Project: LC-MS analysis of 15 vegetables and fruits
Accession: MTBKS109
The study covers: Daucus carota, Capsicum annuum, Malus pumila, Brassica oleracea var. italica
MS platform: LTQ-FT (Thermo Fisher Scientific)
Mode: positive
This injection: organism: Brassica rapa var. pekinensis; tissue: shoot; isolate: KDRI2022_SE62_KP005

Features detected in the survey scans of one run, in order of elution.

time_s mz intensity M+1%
4205 309.205 1.3e4 -
4209 751.772 4.5e3 -
4213 431.220 1.2e4 -
4213 964.821 8.3e3 -
4217 534.318 5.4e4 29
4217 342.300 2.5e4 -
4217 462.262 8.5e3 -
4217 959.671 6.7e3 -
4221 567.221 6.9e3 -
4221 847.065 4.8e3 -
4229 322.273 4.8e4 19
4229 385.212 6.2e3 -
4233 612.644 1.1e4 -
4233 283.262 4.5e3 -
4237 585.354 1.8e4 -
4237 361.278 6.2e3 -
4241 638.330 3.6e4 34
4241 229.179 2.0e4 -
4241 450.260 1.3e4 -
4241 291.195 1.2e4 -
4241 250.177 1.1e4 -
4241 266.151 6.6e3 -
4241 211.169 5.6e3 -
4241 295.226 5.4e3 -
4246 426.284 5.2e3 -
4249 750.202 1.3e4 -
4249 962.239 9.0e3 -
4253 675.748 1.8e4 -
4253 839.160 5.4e3 -
4257 537.210 8.5e3 -
4257 433.234 5.1e3 -
4257 404.281 5.0e3 -
4264 373.240 1.0e4 -
4264 390.266 8.8e3 -
4264 967.420 6.8e3 -
4274 583.254 4.9e4 35
4282 411.196 6.6e3 -
4282 408.277 6.3e3 -
4285 612.646 9.7e3 -
4289 462.261 3.8e4 23
4289 431.220 1.0e4 -
4292 397.218 1.4e4 27
4292 567.255 1.3e4 -
4294 467.276 1.2e4 -
4294 967.407 5.7e3 -
4294 433.237 4.9e3 -
4298 410.308 1.7e4 -
4298 615.790 7.5e3 -
4298 502.313 7.1e3 -
4302 381.243 1.2e4 -
4302 342.253 8.6e3 -
4302 325.255 7.0e3 -
4302 512.270 5.3e3 -
4302 751.765 5.1e3 -
4309 390.303 6.1e3 -
4311 330.300 1.0e4 -
4314 638.329 3.0e4 35
4314 748.640 1.1e4 -
4314 863.324 8.5e3 -
4314 313.273 7.7e3 -
4314 670.708 6.3e3 -
4314 847.058 5.5e3 -
4314 377.289 4.7e3 -
4317 843.094 1.3e4 -
4317 767.265 1.0e4 -
4322 358.163 1.8e4 -
4322 355.229 1.6e4 31
4322 335.257 1.6e4 -
4322 366.150 1.4e4 -
4322 730.285 1.4e4 57
4322 766.418 1.2e4 -
4322 964.826 1.1e4 -
4322 261.221 1.0e4 -
4322 364.268 6.0e3 -
4322 415.227 5.0e3 -
4322 769.267 4.6e3 -
4322 468.283 4.6e3 -
4322 313.236 4.5e3 -
4325 675.749 1.7e4 -
4325 376.287 1.6e4 -
4325 450.261 1.0e4 -
4325 323.240 5.3e3 -
4329 359.261 1.8e4 -
4329 564.298 5.7e3 -
4329 246.134 5.3e3 -
4329 404.318 5.0e3 -
4331 847.073 4.8e3 -
4334 429.207 6.1e3 -
4334 363.293 5.9e3 -
4337 399.235 5.1e3 -
4337 426.288 5.0e3 -
4337 346.258 4.7e3 -
4340 578.308 2.4e4 41
4340 504.309 1.3e4 -
4340 383.259 5.7e3 -
4344 344.268 8.0e3 -
4347 327.271 3.1e4 -
4350 293.211 8.8e3 -
4354 328.248 9.8e3 29
4354 297.242 6.1e3 -
4354 451.283 5.1e3 -
4358 847.071 6.6e3 -
4358 329.287 5.5e3 -
4361 583.254 3.3e4 34
4361 504.257 1.1e4 -
4361 369.226 8.5e3 -
4361 386.253 5.1e3 -
4363 448.233 1.4e4 -
4363 964.828 1.3e4 -
4365 795.332 3.4e4 48
4365 267.122 2.4e4 -
4365 285.133 1.6e4 -
4365 254.102 1.1e4 -
4365 498.259 7.0e3 -
4365 280.248 6.6e3 -
4368 409.162 6.0e4 24
4368 492.308 2.7e4 25
4368 287.161 1.9e4 -
4368 471.247 1.3e4 -
4368 457.232 9.6e3 -
4368 385.164 8.5e3 -
4368 652.404 7.8e3 -
4368 751.774 5.9e3 -
4368 333.158 5.8e3 -
4368 532.257 5.3e3 -
4370 266.232 5.2e4 14
4370 476.227 2.2e4 -
4370 677.020 2.1e4 -
4370 518.274 1.1e4 -
4370 294.263 6.7e3 -
4370 173.153 6.6e3 -
4370 505.262 5.5e3 -
4392 469.278 4.8e4 -
4392 325.237 3.8e4 -
4392 525.244 3.6e4 -
4392 363.292 6.7e3 -
4395 487.289 2.6e4 -
4395 345.282 1.4e4 -
4400 515.321 5.4e4 -
4400 509.271 3.0e4 -
4407 253.031 2.7e4 -
4411 670.710 4.8e4 -
4411 253.121 4.0e4 -
4411 253.139 2.6e4 -
4411 253.127 2.6e4 -
4415 1124.115 6.1e4 -
4415 839.162 6.0e4 -
4415 504.308 5.6e4 -
4419 253.058 4.2e4 -
4419 253.044 2.8e4 -
4419 253.001 1.8e4 -
4438 1427.825 5.1e4 -
4438 978.520 4.7e4 -
4438 514.231 3.1e4 -
4442 498.259 2.2e4 -
4453 492.307 3.0e4 -
4453 286.310 1.9e4 -
4453 364.268 8.1e3 -
4457 426.262 2.7e4 -
4457 525.244 1.9e4 -
4457 487.291 9.4e3 -
4462 504.315 2.5e4 -
4462 509.273 1.5e4 -
4462 237.087 8.5e3 -
4466 387.180 2.4e4 27
4466 381.309 7.9e3 -
4466 323.239 5.8e3 -
4466 415.226 5.0e3 -
4469 293.211 1.2e4 -
4469 425.136 1.0e4 -
4469 328.249 5.6e3 -
4472 333.203 1.5e4 -
4472 275.200 1.1e4 -
4472 346.330 9.0e3 -
4475 391.284 2.2e4 -
4475 424.323 7.3e3 -
4475 287.222 6.2e3 -
4478 344.268 1.0e4 -
4478 307.190 6.7e3 -
4481 374.289 2.0e4 -
4481 379.245 1.3e4 -
4481 395.219 1.2e4 -
4481 339.251 1.2e4 -
4481 321.242 1.2e4 -
4481 241.179 6.2e3 -
4485 390.304 6.8e3 -
4489 381.243 1.5e4 -
4489 355.229 1.2e4 -
4489 377.290 5.5e3 -
4492 480.308 1.1e4 -
4492 373.240 8.7e3 -
4492 383.258 7.7e3 -
4492 283.096 6.1e3 -
4500 313.237 1.4e4 -
4500 204.086 5.4e3 -
4503 385.200 5.9e3 -
4510 1426.833 3.7e4 80
4510 278.129 3.5e4 -
4510 458.266 3.2e4 36
4510 978.507 2.5e4 87
4510 732.887 2.3e4 -
4510 476.403 1.8e4 -
4510 476.153 1.7e4 -
4510 476.108 1.3e4 100
4510 846.058 9.3e3 -
4510 476.022 9.1e3 -
4510 476.065 8.3e3 -
4510 476.086 8.2e3 -
4510 476.511 7.7e3 -
4510 361.278 5.9e3 -
4510 475.912 5.6e3 -
4510 325.212 4.8e3 -
4514 495.251 4.4e4 53
4514 503.237 4.0e4 49
4514 514.233 2.3e4 -
4514 964.821 1.9e4 -
4514 286.115 1.7e4 -
4514 967.412 1.7e4 -
4514 1120.614 1.5e4 -
4514 989.501 1.4e4 -
4514 1005.460 1.3e4 -
4514 650.436 1.3e4 -
4514 846.073 9.7e3 -
4514 415.224 8.5e3 -
4514 475.956 7.6e3 -
4517 357.245 1.3e4 -
4517 363.293 6.2e3 -
4521 498.259 1.5e4 -
4521 399.234 6.9e3 -
4525 295.229 6.2e3 -
4532 397.217 1.7e4 -
4532 328.274 8.9e3 -
4532 281.248 5.0e3 -
4535 390.302 8.1e3 -
4539 863.326 9.5e3 -
4539 381.311 6.5e3 -
4539 1120.596 6.2e3 -
4539 360.261 5.6e3 -
4539 287.221 5.0e3 -
4544 383.258 9.2e3 -
4544 364.269 8.1e3 -
4544 841.115 5.2e3 -
4548 271.188 7.0e3 -
4548 426.289 6.0e3 -
4552 345.281 1.4e4 -
4552 204.087 6.6e3 -
4556 257.193 4.9e3 -
4560 323.241 5.4e3 -
4560 650.442 5.4e3 -
4563 464.276 6.7e3 -
4563 429.206 6.0e3 -
4567 297.242 7.4e3 -
4567 207.159 4.9e3 -
4567 433.234 4.6e3 -
4567 283.263 4.5e3 -
4576 679.390 1.8e4 -
4576 696.416 1.5e4 -
4576 640.343 7.4e3 -
4576 355.284 5.9e3 -
4576 329.287 5.3e3 -
4591 537.297 5.8e4 67
4591 675.747 5.4e4 -
4591 795.956 5.3e4 64
4591 614.739 4.2e4 -
4591 1054.616 4.1e4 121
4591 278.639 3.8e4 34
4591 830.609 3.8e4 -
4591 612.644 3.7e4 -
4591 184.073 3.6e4 -
4591 747.083 3.6e4 -
4591 674.480 3.0e4 -
4591 518.523 2.5e4 -
4591 518.095 1.9e4 61
4591 518.121 1.8e4 67
4591 518.070 1.5e4 100
4591 562.950 1.5e4 -
4591 846.066 1.2e4 -
4591 518.018 1.0e4 -
4591 675.335 9.8e3 -
4591 611.600 9.6e3 -
4596 677.021 4.6e4 -
4596 518.200 3.9e4 -
4596 286.625 3.5e4 -
4596 671.960 2.9e4 -
4596 1073.602 2.3e4 -
4596 518.148 2.3e4 -
4596 1057.619 2.1e4 -
4596 610.565 1.9e4 -
4596 103.667 1.6e4 -
4596 613.692 1.4e4 -
4596 676.597 1.4e4 -
4596 846.080 1.3e4 -
4596 519.223 1.1e4 -
4596 841.118 9.7e3 -
4596 517.992 8.7e3 -
4596 671.549 6.8e3 -
4599 962.239 2.7e4 -
4599 967.409 1.5e4 -
4599 518.045 1.4e4 99
4599 517.967 6.7e3 -
4599 518.704 6.3e3 -
4606 591.222 5.5e4 39
4606 190.050 1.2e4 -
4610 732.299 2.6e4 42
4618 608.283 4.1e4 32
4618 329.287 7.9e3 -
4618 408.276 6.3e3 -
4621 325.211 4.5e3 -
4625 327.007 2.4e4 -
4625 329.005 2.4e4 -
4625 429.206 6.3e3 -
4625 562.949 6.0e3 -
4630 397.217 2.0e4 -
4630 366.336 1.7e4 -
4630 426.288 5.0e3 -
4630 361.277 4.9e3 -
4630 346.284 4.8e3 -
4635 620.361 8.7e3 -
4635 415.228 6.8e3 -
4635 285.223 5.1e3 -
4640 364.269 9.7e3 -
4640 204.086 4.9e3 -
4645 390.303 8.2e3 -
4645 404.320 4.9e3 -
4648 381.243 1.5e4 -
4648 748.638 1.0e4 -
4648 512.271 6.7e3 -
4648 377.290 5.7e3 -
4651 383.259 9.0e3 -
4651 399.234 8.3e3 -
4651 385.199 6.8e3 -
4655 395.241 7.7e3 -
4669 583.255 2.5e4 -
4669 610.557 1.7e4 -
4669 492.273 1.4e4 -
4669 1122.355 1.2e4 -
4673 1062.601 6.0e4 97
4673 537.297 6.0e4 72
4673 545.283 5.7e4 63
4673 675.749 4.5e4 -
4673 677.019 4.4e4 -
4673 803.941 4.3e4 78
4673 795.958 4.1e4 79
4673 612.642 3.6e4 -
4673 671.962 3.1e4 -
4673 278.639 3.0e4 27
4673 964.818 2.7e4 -
4673 286.625 2.5e4 -
4673 967.413 1.9e4 -
4673 613.688 1.9e4 -
4673 670.707 1.9e4 -
4673 103.667 1.7e4 -
4673 518.523 1.6e4 -
4673 518.575 1.5e4 -
4673 676.594 1.5e4 -
4673 518.095 1.4e4 73
4673 518.121 1.3e4 -
4673 518.071 1.3e4 -
4673 254.102 1.2e4 -
4673 518.044 1.0e4 -
4673 517.968 9.1e3 -
4677 673.218 5.7e4 -
4677 1054.613 3.1e4 96
4677 615.790 2.0e4 -
4677 831.613 1.9e4 -
4677 839.161 1.8e4 -
4677 518.497 1.7e4 -
4677 1120.602 1.5e4 -
4677 1125.878 1.2e4 -
4677 518.550 1.2e4 -
4677 518.631 7.9e3 -
4677 614.040 7.1e3 -
4681 557.283 3.8e4 39
4681 207.159 5.9e3 -
4685 452.277 2.9e4 -
4696 357.245 9.9e3 -
4710 399.233 7.4e3 -
4710 967.431 7.2e3 -
4720 995.614 1.5e4 -
4720 500.274 9.5e3 -
4724 516.248 1.3e4 -
4728 599.409 1.8e4 48
4728 277.216 9.1e3 -
4728 385.200 8.8e3 -
4728 506.323 8.2e3 -
4728 325.211 4.6e3 -
4733 364.269 9.2e3 -
4737 382.245 5.8e3 -
4743 610.559 5.9e3 -
4751 381.009 5.9e3 -
4751 447.216 5.1e3 -
4754 512.273 6.0e3 -
4754 395.240 4.9e3 -
4757 452.275 1.1e4 -
4757 408.278 6.8e3 -
4757 366.373 4.6e3 -
4760 676.596 6.7e3 -
4765 672.422 1.8e4 -
4765 655.388 1.4e4 37
4765 693.347 8.6e3 -
